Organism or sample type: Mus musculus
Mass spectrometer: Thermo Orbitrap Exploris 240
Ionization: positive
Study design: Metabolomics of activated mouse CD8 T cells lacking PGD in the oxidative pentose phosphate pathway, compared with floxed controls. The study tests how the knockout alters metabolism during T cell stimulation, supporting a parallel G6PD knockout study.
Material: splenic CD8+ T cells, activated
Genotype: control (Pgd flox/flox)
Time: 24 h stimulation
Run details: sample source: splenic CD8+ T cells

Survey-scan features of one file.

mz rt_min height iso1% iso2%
528.849 15.41 1.1e5 - -
488.972 15.41 9.9e4 - -
488.914 15.43 5.8e5 - -
447.913 15.43 2.8e5 - -
350.987 15.43 2.7e5 - -
226.980 15.43 2.7e5 - -
292.949 15.43 2.5e5 - -
317.924 15.43 2.3e5 - -
638.926 15.43 1.9e5 - -
516.869 15.43 1.4e5 - -
518.925 15.43 1.4e5 - -
570.917 15.44 4.8e5 - -
529.916 15.44 4.4e5 34 -
623.900 15.44 2.8e5 - -
557.871 15.44 2.4e5 - -
547.869 15.44 2.1e5 - -
477.923 15.44 2.0e5 - -
518.436 15.44 1.9e5 - -
186.985 15.44 1.9e5 - -
664.901 15.44 1.6e5 - -
489.414 15.44 1.1e5 - -
517.935 15.46 6.8e5 - -
558.937 15.46 5.3e5 - -
465.866 15.46 1.9e5 - -
742.911 15.46 1.8e5 - -
456.882 15.46 9.0e4 - -
505.955 15.47 6.3e5 - -
612.985 15.47 4.5e5 - -
611.919 15.47 4.5e5 - -
718.950 15.47 3.3e5 - -
187.006 15.47 2.3e5 - -
553.877 15.47 2.0e5 - -
505.878 15.47 1.9e5 - -
705.903 15.47 1.8e5 - -
635.880 15.47 1.6e5 - -
477.435 15.47 1.5e5 - -
423.951 15.47 1.2e5 - -
640.940 15.49 4.4e5 - -
626.910 15.49 3.8e5 - -
652.921 15.49 3.8e5 - -
734.924 15.49 2.4e5 - -
456.947 15.49 1.7e5 - -
775.926 15.49 1.6e5 - -
650.872 15.49 1.6e5 - -
399.919 15.49 1.6e5 - -
641.853 15.49 1.2e5 - -
710.893 15.49 1.2e5 - -
546.956 15.50 6.0e5 - -
587.958 15.50 4.4e5 36 -
464.953 15.50 3.7e5 - -
681.942 15.50 2.9e5 - -
582.898 15.50 2.9e5 - -
693.922 15.50 2.8e5 - -
669.883 15.50 2.6e5 - -
694.989 15.50 2.2e5 - -
493.974 15.50 2.1e5 - -
746.905 15.50 2.0e5 - -
824.914 15.50 1.9e5 - -
559.438 15.50 1.7e5 - -
670.873 15.50 1.5e5 - -
639.874 15.50 1.4e5 - -
722.943 15.52 2.3e5 - -
710.963 15.52 2.2e5 - -
763.945 15.52 2.0e5 - -
628.393 15.52 1.8e5 - -
506.456 15.52 1.6e5 - -
268.975 15.52 1.5e5 - -
600.439 15.52 1.4e5 - -
641.441 15.52 1.2e5 - -
668.895 15.53 7.4e5 - -
680.876 15.53 2.2e5 - -
800.953 15.53 1.8e5 - -
547.458 15.53 1.8e5 - -
894.902 15.53 1.4e5 - -
269.013 15.55 5.8e5 - -
333.956 15.55 4.7e5 34 -
294.939 15.55 3.7e5 - -
226.994 15.55 3.5e5 - -
669.961 15.55 3.0e5 - -
226.980 15.55 3.0e5 - -
292.968 15.55 2.9e5 - -
374.975 15.55 2.2e5 - -
587.392 15.55 2.0e5 - -
524.953 15.55 2.0e5 - -
406.940 15.55 2.0e5 - -
657.981 15.55 1.5e5 - -
732.875 15.55 1.3e5 - -
433.030 15.55 1.2e5 - -
599.939 15.56 4.4e5 - -
534.976 15.56 4.1e5 - -
575.977 15.56 3.3e5 - -
628.960 15.56 3.2e5 - -
128.958 15.58 3.6e5 - -
623.957 15.58 3.4e5 - -
268.982 15.58 2.2e5 - -
515.033 15.58 2.2e5 - -
456.987 15.58 1.8e5 - -
558.861 15.58 1.7e5 - -
546.391 15.58 1.5e5 - -
122.096 15.58 1.4e5 - -
